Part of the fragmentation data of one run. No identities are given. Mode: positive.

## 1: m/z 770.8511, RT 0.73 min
90.9765 = 24
158.9641 = 53
226.9516 = 100

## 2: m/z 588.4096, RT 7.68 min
122.0710 = 100

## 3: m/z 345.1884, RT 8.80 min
273.1673 = 77
274.1705 = 4
345.1918 = 100

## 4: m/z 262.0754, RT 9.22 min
234.0810 = 58
235.0840 = 4
262.0759 = 100

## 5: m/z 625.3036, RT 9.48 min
122.0713 = 100

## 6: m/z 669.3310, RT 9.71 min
122.0713 = 100
123.0797 = 55
184.0735 = 61

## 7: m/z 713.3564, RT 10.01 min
122.0708 = 100

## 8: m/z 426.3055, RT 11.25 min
73.0646 = 47
131.0701 = 100
316.0916 = 5
426.3042 = 14

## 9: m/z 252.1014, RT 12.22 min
105.0697 = 100

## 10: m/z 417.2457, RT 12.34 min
345.1900 = 1
345.2272 = 1
417.2484 = 100

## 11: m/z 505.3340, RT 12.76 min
184.0734 = 1
505.3348 = 100

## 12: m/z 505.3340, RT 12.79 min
180.1375 = 1
505.3347 = 100

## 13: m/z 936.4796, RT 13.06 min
166.0863 = 100
167.0900 = 10
296.1129 = 5
310.1294 = 7
472.1818 = 5

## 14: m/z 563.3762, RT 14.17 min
184.0733 = 100

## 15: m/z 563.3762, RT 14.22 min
184.0730 = 100

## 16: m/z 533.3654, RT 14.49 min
184.0739 = 49
349.1830 = 100
461.2714 = 79
475.2994 = 48

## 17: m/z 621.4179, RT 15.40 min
184.0729 = 100

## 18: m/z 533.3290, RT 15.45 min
184.0741 = 100
417.1970 = 89

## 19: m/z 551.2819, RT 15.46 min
93.0701 = 41
104.1075 = 43
105.0705 = 40
107.0860 = 40
111.0059 = 30
117.0705 = 45
131.0861 = 47
133.1015 = 33
143.0857 = 36
145.1017 = 34
149.0242 = 38
155.0315 = 84
157.1014 = 36
183.0629 = 62
184.0732 = 90
185.0783 = 38
199.0574 = 59
271.1161 = 48
287.1126 = 30
391.2460 = 100
409.1916 = 41
449.2239 = 38

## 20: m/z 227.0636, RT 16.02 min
100.1119 = 4
124.0214 = 1
199.1118 = 1
209.1649 = 2
227.0636 = 100

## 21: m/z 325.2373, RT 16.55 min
324.0610 = 13
324.0952 = 3
324.1515 = 2
325.0106 = 27
325.0749 = 100
325.1237 = 6
325.1577 = 17
325.2194 = 4
325.3206 = 8

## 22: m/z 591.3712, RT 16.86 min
104.1075 = 100

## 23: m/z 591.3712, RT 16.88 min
184.0742 = 100

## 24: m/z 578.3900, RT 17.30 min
67.0538 = 58
73.0280 = 50
79.0540 = 73
80.0573 = 41
81.0696 = 43
91.0541 = 92
93.0695 = 100
94.0730 = 35
95.0855 = 45
104.1069 = 82
105.0698 = 79
106.0730 = 37
107.0852 = 55
117.0697 = 55
118.0730 = 37
119.0852 = 69
131.0854 = 62
132.0886 = 39
133.1011 = 35
146.1042 = 34
414.2758 = 35
415.2751 = 47

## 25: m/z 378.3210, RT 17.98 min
363.1602 = 100

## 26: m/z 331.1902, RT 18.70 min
330.1022 = 37
331.0509 = 4
331.0573 = 4
331.1034 = 100

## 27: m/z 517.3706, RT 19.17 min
349.1828 = 100

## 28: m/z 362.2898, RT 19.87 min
117.0550 = 100

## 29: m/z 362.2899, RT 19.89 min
347.1370 = 100

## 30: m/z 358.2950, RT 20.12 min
90.0549 = 100

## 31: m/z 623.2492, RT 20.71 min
477.2284 = 20
478.2345 = 5
491.2057 = 73
492.2539 = 9
501.2286 = 13
502.2366 = 8
519.2380 = 9
524.2406 = 4
536.1407 = 5
536.1746 = 7
536.2418 = 100
551.2664 = 6
563.2463 = 14

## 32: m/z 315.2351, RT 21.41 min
314.0201 = 2
314.0816 = 14
315.0179 = 11
315.0826 = 100

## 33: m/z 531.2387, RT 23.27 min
104.9953 = 5
105.0025 = 23
251.0464 = 8
262.2531 = 6
264.2686 = 78
265.2719 = 19
278.2838 = 4
474.2057 = 7
475.2516 = 5
503.2440 = 100
531.2388 = 93

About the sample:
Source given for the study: environmental samples
Mass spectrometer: Q Exactive
Preparation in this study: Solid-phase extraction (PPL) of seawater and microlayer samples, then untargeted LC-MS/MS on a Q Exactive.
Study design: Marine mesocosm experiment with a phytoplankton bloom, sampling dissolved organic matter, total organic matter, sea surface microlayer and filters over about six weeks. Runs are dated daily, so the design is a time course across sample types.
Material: total organic matter
Extract: solid-phase extraction (PPL)
Setting: seaspray mesocosm
Data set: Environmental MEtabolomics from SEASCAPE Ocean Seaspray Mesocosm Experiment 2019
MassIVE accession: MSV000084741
